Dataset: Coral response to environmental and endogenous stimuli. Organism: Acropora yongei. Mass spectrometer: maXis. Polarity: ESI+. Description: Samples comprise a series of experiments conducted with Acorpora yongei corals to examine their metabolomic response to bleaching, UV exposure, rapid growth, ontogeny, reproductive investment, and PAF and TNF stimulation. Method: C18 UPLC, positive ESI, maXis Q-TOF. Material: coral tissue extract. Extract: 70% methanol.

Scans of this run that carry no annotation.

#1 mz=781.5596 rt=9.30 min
strong (>30%): 226.9530 391.2778 393.2957 394.2972 413.2675 414.2732
medium (5-30%): 124.0494 158.9610 174.9327 200.9598 268.9430 281.1009 301.1318 305.9061 306.8919 306.9582 327.1363 333.2732 353.9180 372.8807 378.8851 392.2819 409.2961 410.2469 413.3282 415.1834 415.2802 424.8044 427.8493 455.8657 586.8242 629.4863 644.2972 665.5035 720.8122 779.5004

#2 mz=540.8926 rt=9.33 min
strong (>30%): 200.9524 336.9196
medium (5-30%): 123.0803 158.9644 173.1524 201.9544 202.1258 202.9641 251.1183 265.1020 268.9427 270.9715 272.1736 293.1726 299.0629 317.0852 319.1831 320.8706 327.2583 362.2287 391.2679 402.7951 404.9068 405.3715 464.4030 505.3412 524.8207 537.6364 538.5181 538.6246 539.2527 539.2850
weak (<5%): 407.4738

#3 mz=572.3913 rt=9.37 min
strong (>30%): 572.3911
medium (5-30%): 202.1286 218.9376 220.1316 248.1279 249.1330 266.1384 394.3105 460.2727 461.2622 462.2649 512.3677 513.3645 570.3458
weak (<5%): 124.1382 158.9637 160.1050 169.0839 175.1121 200.9425 204.1117 216.9252 238.1387 244.9789 247.1360 267.1445 285.8223 288.1114 349.1535 369.2172 393.2752 400.2399 402.3091 485.1700 486.3401 557.2404

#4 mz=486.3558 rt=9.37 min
strong (>30%): 374.2308 486.3561
medium (5-30%): 111.1169 116.0566 158.9693 216.9193 226.9559 238.9363 244.0919 249.1643 262.1029 263.1104 277.2175 283.3178 287.1629 304.2727 310.9007 350.1993 373.3087 375.2368 376.2384 429.3744 449.2660 451.2381 469.2027 483.5384
weak (<5%): 255.1020 282.9662 283.1704 283.2274 301.1806 377.1251 385.8162 465.5371 484.3725 484.5319

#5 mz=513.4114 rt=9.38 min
strong (>30%): 513.4118
medium (5-30%): 90.9781 158.9671 173.0141 177.0451 181.0876 201.0667 226.9575 237.1217 240.8875 243.9458 264.9310 271.0460 282.3204 308.8128 313.1329 318.7894 329.1736 335.1255 394.8594 423.2805 425.2892 426.8091 427.7964 447.2856 449.3166 452.3125 457.4015 480.2117 510.3341 510.4196 510.5590 511.2472 511.3136 511.5802

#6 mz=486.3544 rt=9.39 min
strong (>30%): 374.2291 486.3574
medium (5-30%): 137.0945 150.1273 158.9614 189.1072 200.9509 213.0067 216.9197 226.2417 227.2546 244.1046 255.1245 255.2898 259.2736 260.0689 262.1104 269.0937 271.1118 309.1559 321.1199 375.2258 375.2726 376.2293 377.1872 404.1476 417.3769 425.2238 431.3499 446.3100 458.3600 465.5275 482.5438 483.5234 484.4079 484.5292

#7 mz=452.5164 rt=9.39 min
strong (>30%): 452.5184
medium (5-30%): 155.1058 175.9559 183.0588 189.0142 236.8706 242.2983 287.1261 289.1699 293.1259 329.1956 333.2121 346.2333 377.3109 378.4135 386.1762 405.3328 433.1521 450.9257
weak (<5%): 123.0807 149.0539 192.9387 212.0811 248.1007 251.0813 413.2695 436.3390 450.2413

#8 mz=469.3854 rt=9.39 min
strong (>30%): 469.3874
medium (5-30%): 267.1580 398.8441
weak (<5%): 158.9689 181.0503 200.9483 223.0976 235.1249 288.8924 294.1729 309.8526 336.1138 359.1684 365.2664 367.7924 428.1796 428.2949 460.6509 467.2304 467.4459

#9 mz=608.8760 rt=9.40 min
strong (>30%): 200.9523 606.4296
medium (5-30%): 129.0690 184.8809 187.1255 201.9656 202.9677 224.0916 226.9547 249.1897 253.1004 261.1098 270.9774 271.1151 272.9762 276.1557 295.9539 320.8646 334.3174 336.9357 337.2312 365.2207 369.1066 373.1360 378.9040 389.8533 393.2558 393.2855 434.2753 457.2061 472.0136 498.7701 544.8795 605.4155 606.3796 606.6354

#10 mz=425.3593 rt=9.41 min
strong (>30%): 425.3558
medium (5-30%): 123.0804 123.1224 132.9916 137.0593 149.0487 154.0169 175.9581 184.8886 209.0484 220.9354 223.0972 235.0970 243.0356 311.2337 365.1059 379.1796 385.2022 405.3079 420.6636 423.3946

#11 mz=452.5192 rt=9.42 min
strong (>30%): 452.5178
medium (5-30%): 184.8886 211.1427 219.2172 228.1581 228.2693 242.2823 275.1501 359.0130 360.8517 386.1910 391.2054 399.1294 437.2531 445.9854 447.1671
weak (<5%): 230.8625 361.2261 366.7162 390.2927 397.4771 426.4180 447.0620 447.7523 449.0376

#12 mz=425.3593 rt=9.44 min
strong (>30%): 425.3589
medium (5-30%): 135.0025 179.1160 184.8910 222.9660 295.1385 297.1558 311.2964 357.1445 364.2540 365.2650 381.1890 423.2097

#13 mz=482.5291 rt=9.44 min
strong (>30%): 482.5277
medium (5-30%): 123.0361 195.9350 210.2353 223.0968 226.2528 227.2358 240.2745 252.2706 253.1438 254.2857 258.2778 280.2902 280.8969 281.1738 282.3232 284.3429 287.1587 351.9545 360.1559 395.1430 415.7141 416.2011 419.3496 421.4919 423.2833 435.2613 443.3743 464.5125 464.9733 465.5202 466.5324 468.0510 480.3324 480.5040 480.5636

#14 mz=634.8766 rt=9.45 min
strong (>30%): 226.9527
medium (5-30%): 158.9630 175.0377 190.9253 280.8969 291.1316 294.9334 295.1454 296.8608 296.9019 297.8869 310.2825 343.1395 353.0568 362.1300 364.7897 366.8985 390.8584 393.2937 393.3372 411.8723 413.2466 423.2874 432.3597 444.3261 454.0693 463.1984 499.4085 505.4261 512.3893 564.4307 568.3144 575.3251 631.4941 632.5047 633.1555

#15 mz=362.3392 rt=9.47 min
strong (>30%): 123.0738 152.9911 158.9650 178.1348 226.9482 230.0663 251.1628 335.1505 346.2067 360.2433
medium (5-30%): 149.0293 269.0800

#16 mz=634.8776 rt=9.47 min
strong (>30%): 226.9488
medium (5-30%): 150.1276 159.9612 192.9162 194.0955 218.9196 220.8023 223.1536 226.9842 227.9528 228.9623 239.9244 244.1724 263.1294 291.2271 294.9360 295.8677 295.9396 381.2634 405.2117 405.8489 410.8437 429.2954 434.8967 438.5107 439.2028 463.2120 489.3470 505.3374 527.4965 532.4812 547.4596 567.4285 597.5512 624.7914 632.5007

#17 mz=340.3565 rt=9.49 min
strong (>30%): 340.3559
medium (5-30%): 116.1081 123.1160 135.0052 158.9638 186.9159 220.2028 269.2666 298.3140 322.3098 338.1855 338.3429

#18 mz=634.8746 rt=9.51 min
strong (>30%): 226.9531
medium (5-30%): 90.9781 150.1283 158.9632 158.9864 179.1033 227.9607 237.9315 243.9459 256.1235 263.0363 263.1195 270.9774 275.1242 294.9369 296.8653 345.0862 353.2712 362.3321 362.9289 394.2919 417.3362 428.8840 439.7335 441.2747 444.0928 466.3363 483.8254 520.2731 526.5107 534.4634 538.8293 545.3394 571.5091 624.8325 631.4613

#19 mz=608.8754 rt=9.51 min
strong (>30%): 200.9512 322.1627
medium (5-30%): 135.0017 157.1199 158.9663 184.8903 226.9337 226.9697 253.1429 259.9116 265.9038 266.9726 270.9685 276.1579 279.2027 280.1613 281.1114 282.2838 283.2811 304.1537 307.2209 311.1079 320.8680 321.1711 323.1722 344.8016 350.1995 365.2168 435.3002 457.8658 473.4414 543.1434 546.4108 592.1743 599.2076 606.3755

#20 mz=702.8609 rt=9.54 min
strong (>30%): 226.9523 294.9417
medium (5-30%): 134.9982 158.9599 200.9525 227.8518 227.9540 254.1493 294.8591 298.0045 303.8943 327.1403 335.1254 337.3076 362.9279 376.2791 382.3332 390.8792 406.2625 420.2111 430.9097 431.9142 433.0647 434.8972 466.2114 466.8734 498.8496 529.0248 533.9294 543.4120 612.3735 638.7733 669.4016 682.5491 699.4305 700.4625

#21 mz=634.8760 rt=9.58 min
strong (>30%): 226.9525
medium (5-30%): 90.9742 139.0398 158.9660 200.9592 227.9519 228.9584 243.9362 281.9023 290.2058 294.9357 295.1186 325.2134 337.2341 346.9255 350.2808 360.8593 362.9145 363.9243 393.1682 404.9474 434.8760 452.5151 488.8850 505.3822 513.8192 514.7896 517.4163 524.8253 533.4186 536.4703 551.2333 559.4311 572.5076 603.3546 612.7719

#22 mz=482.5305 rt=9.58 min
strong (>30%): 254.2809 464.5145 482.5272
medium (5-30%): 107.9777 117.0943 129.9861 166.0900 178.1694 198.9527 211.0907 226.2502 244.2098 249.1421 258.2921 259.0744 259.1225 267.0664 282.3092 286.3100 287.3144 294.1348 300.8453 310.3531 332.9463 354.8584 381.1197 413.2514 414.2675 419.3422 441.2953 442.2969 442.5332 476.4679 480.5253
weak (<5%): 177.1005 329.2418

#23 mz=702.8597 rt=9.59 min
strong (>30%): 226.9521 362.9250
medium (5-30%): 153.1635 158.9610 176.0374 176.9839 199.1998 200.9620 216.9278 228.9644 236.9651 249.1452 255.1208 257.0125 270.9834 283.1333 285.0923 288.9325 292.8562 294.9362 331.2237 349.3093 394.8866 413.2433 433.3459 452.8369 466.5504 500.1568 502.8799 513.8237 525.8341 572.8458 634.4493 634.7100 641.6025 658.7440

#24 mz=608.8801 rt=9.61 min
strong (>30%): 200.9521
medium (5-30%): 120.9876 129.9863 132.9876 135.0076 158.9626 191.1817 202.9513 226.9506 249.1518 252.1324 264.9699 271.0887 283.2609 295.1566 296.3031 316.0522 322.1704 323.1678 327.1656 336.3690 336.8656 336.9286 374.0897 385.2369 386.8372 396.1735 410.2476 413.8834 419.3469 456.1044 491.3530 505.2130 512.1702 515.2781 606.4226

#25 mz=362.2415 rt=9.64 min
strong (>30%): 158.9639 158.9890 362.2440
medium (5-30%): 119.0821 176.1355 176.9711 195.0927 226.9476 230.0564 232.0579 240.0638 242.0490 253.1354 256.1173 268.2848 270.2508 297.1296 324.3606 344.2256 356.8715

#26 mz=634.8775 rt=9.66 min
strong (>30%): 158.9634 226.9517 294.9314
medium (5-30%): 108.0877 151.0702 159.9680 216.9167 252.8791 277.9043 297.2326 297.9433 298.3213 298.9162 319.2413 327.1481 332.9037 336.9391 362.9957 375.9402 393.3035 415.3387 421.2038 431.2741 447.8168 467.5348 473.4203 486.3112 491.3140 497.8376 499.2996 538.2480 547.8199 548.1460 577.4101 591.3520 593.3669

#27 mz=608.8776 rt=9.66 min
strong (>30%): 200.9556
medium (5-30%): 135.0054 158.9601 184.8911 201.9556 226.9479 232.0804 242.9401 243.9400 268.9503 269.8650 270.9844 277.1451 280.8900 282.2708 285.1267 317.9022 320.8702 327.8323 336.9258 344.7946 352.8154 360.3351 388.8405 404.8365 404.9165 409.2813 415.2374 453.5246 490.3175 494.2872 535.2188 581.8181 605.4149 605.4944 606.8811

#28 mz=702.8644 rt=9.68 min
strong (>30%): 158.9660 226.9515 362.9239
medium (5-30%): 179.1009 207.1371 216.9167 227.9583 281.8964 281.9633 287.1162 294.9410 311.8283 321.1394 325.0278 327.1337 334.2850 335.1880 348.2622 368.8890 369.9639 373.0786 377.2340 378.3364 393.3035 395.3704 430.9140 439.8634 447.9011 465.2331 466.5411 498.9040 529.3601 595.3369 614.4055 679.7665 700.4429

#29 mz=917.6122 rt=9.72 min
strong (>30%): 226.9520 415.1728 471.2386 472.2344 527.3010 528.3039 581.2425 619.2950 637.3002 638.3058 693.3639 694.3551 731.4357
medium (5-30%): 219.1749 243.9369 339.9450 379.8980 416.1684 417.1822 430.9270 433.1774 436.7801 447.8969 466.5287 472.7754 473.2537 489.2473 563.2427 582.2432 583.3727 584.3615 621.2715 639.4415 675.3488 732.4362 749.4225

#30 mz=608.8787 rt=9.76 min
strong (>30%): 200.9522 225.0742 226.9505 606.4003
medium (5-30%): 71.9468 136.0459 173.0826 197.0800 200.9798 218.9206 220.1207 252.8762 260.9592 270.9865 305.2567 317.9238 320.8224 321.1607 325.1681 336.9269 337.0162 337.1587 337.8461 337.9294 363.2199 378.9099 389.2728 413.8561 433.2543 494.3187 533.4161 545.3768 547.8345 605.3981 605.8918 606.5827
